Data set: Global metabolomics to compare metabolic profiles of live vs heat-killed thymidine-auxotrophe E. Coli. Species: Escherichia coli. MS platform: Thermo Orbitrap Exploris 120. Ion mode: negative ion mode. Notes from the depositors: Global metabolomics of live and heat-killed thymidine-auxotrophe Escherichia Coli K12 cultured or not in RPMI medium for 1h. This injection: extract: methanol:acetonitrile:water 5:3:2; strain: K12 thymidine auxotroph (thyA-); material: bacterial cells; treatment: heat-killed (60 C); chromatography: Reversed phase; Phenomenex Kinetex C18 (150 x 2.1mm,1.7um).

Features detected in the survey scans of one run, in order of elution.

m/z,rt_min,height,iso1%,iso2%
207.106,2.08,1.3e5,-,-
456.257,2.08,6.5e5,42,-
299.223,2.08,2.1e5,-,-
167.837,2.08,1.8e5,-,-
368.164,2.08,1.7e5,-,-
501.220,2.08,1.5e5,-,-
482.206,2.09,2.7e5,-,-
437.249,2.09,2.4e5,-,-
341.091,2.09,2.1e5,-,-
299.081,2.09,2.1e5,-,-
359.262,2.09,2.0e5,-,-
207.139,2.09,1.8e5,-,-
901.519,2.09,1.5e5,-,-
779.517,2.09,1.4e5,-,-
375.309,2.09,4.6e5,-,-
463.265,2.09,4.5e5,66,-
241.181,2.09,4.3e5,-,-
134.897,2.09,2.9e5,-,-
450.759,2.09,2.6e5,-,-
281.249,2.09,2.3e5,-,-
358.124,2.09,2.2e5,-,-
453.286,2.09,2.0e5,-,-
311.981,2.09,2.0e5,-,-
239.094,2.09,1.9e5,-,-
927.537,2.09,1.9e5,-,-
169.834,2.09,1.2e5,-,-
97.328,2.10,5.5e5,-,-
523.295,2.10,2.8e5,-,-
421.263,2.10,2.8e5,-,-
93.824,2.10,2.6e5,-,-
565.396,2.10,2.5e5,-,-
443.171,2.10,1.9e5,-,-
138.890,2.10,1.7e5,-,-
468.273,2.10,1.7e5,-,-
570.331,2.10,1.2e5,-,-
412.171,2.10,6.2e5,-,-
631.516,2.10,2.1e5,-,-
372.140,2.10,1.6e5,-,-
875.517,2.10,3.5e5,59,-
459.202,2.10,2.9e5,-,-
312.172,2.10,1.6e5,-,-
449.174,2.10,1.3e5,-,-
147.019,2.10,1.3e5,-,-
253.217,2.11,5.5e5,-,-
834.445,2.11,4.3e5,-,-
585.492,2.11,3.8e5,-,-
509.225,2.11,2.2e5,-,-
116.930,2.11,1.4e5,-,-
112.015,2.11,1.5e5,-,-
429.333,2.12,2.3e5,-,-
167.144,2.12,1.9e5,-,-
261.985,2.12,1.3e5,-,-
501.220,2.12,1.5e5,-,-
341.091,2.12,1.5e5,-,-
329.233,2.12,1.2e5,-,-
417.268,2.13,5.9e5,-,-
494.289,2.13,4.7e5,-,-
257.212,2.13,4.5e5,-,-
436.241,2.13,4.3e5,58,-
194.082,2.13,3.4e5,-,-
860.539,2.13,3.0e5,-,-
93.824,2.13,2.6e5,-,-
365.203,2.13,2.1e5,-,-
348.266,2.13,2.0e5,-,-
503.162,2.13,1.9e5,-,-
390.295,2.13,1.2e5,-,-
87.801,2.13,1.0e5,-,-
431.240,2.13,9.0e4,-,-
518.250,2.13,2.6e5,-,-
112.566,2.13,2.4e5,-,-
147.959,2.13,2.2e5,-,-
373.135,2.13,2.0e5,-,-
375.277,2.14,5.4e5,-,-
510.218,2.14,2.7e5,-,-
125.900,2.14,2.3e5,-,-
421.299,2.14,1.8e5,-,-
375.308,2.14,5.4e5,-,-
407.283,2.14,2.2e5,-,-
355.107,2.14,2.2e5,-,-
923.515,2.14,2.1e5,-,-
835.447,2.14,2.0e5,-,-
614.358,2.14,2.0e5,-,-
341.167,2.14,1.6e5,-,-
115.040,2.14,1.5e5,-,-
207.106,2.14,1.3e5,-,-
389.286,2.14,5.4e5,-,-
357.247,2.14,3.9e5,-,-
311.223,2.14,3.4e5,-,-
545.264,2.14,3.3e5,-,-
385.154,2.14,2.5e5,-,-
361.242,2.14,1.9e5,-,-
393.224,2.14,1.7e5,-,-
129.056,2.14,1.5e5,-,-
365.257,2.15,2.0e5,-,-
387.294,2.15,3.9e5,-,-
766.523,2.15,2.7e5,-,-
93.824,2.15,2.7e5,-,-
127.040,2.15,2.4e5,-,-
87.009,2.15,1.8e5,-,-
135.945,2.15,9.6e4,-,-
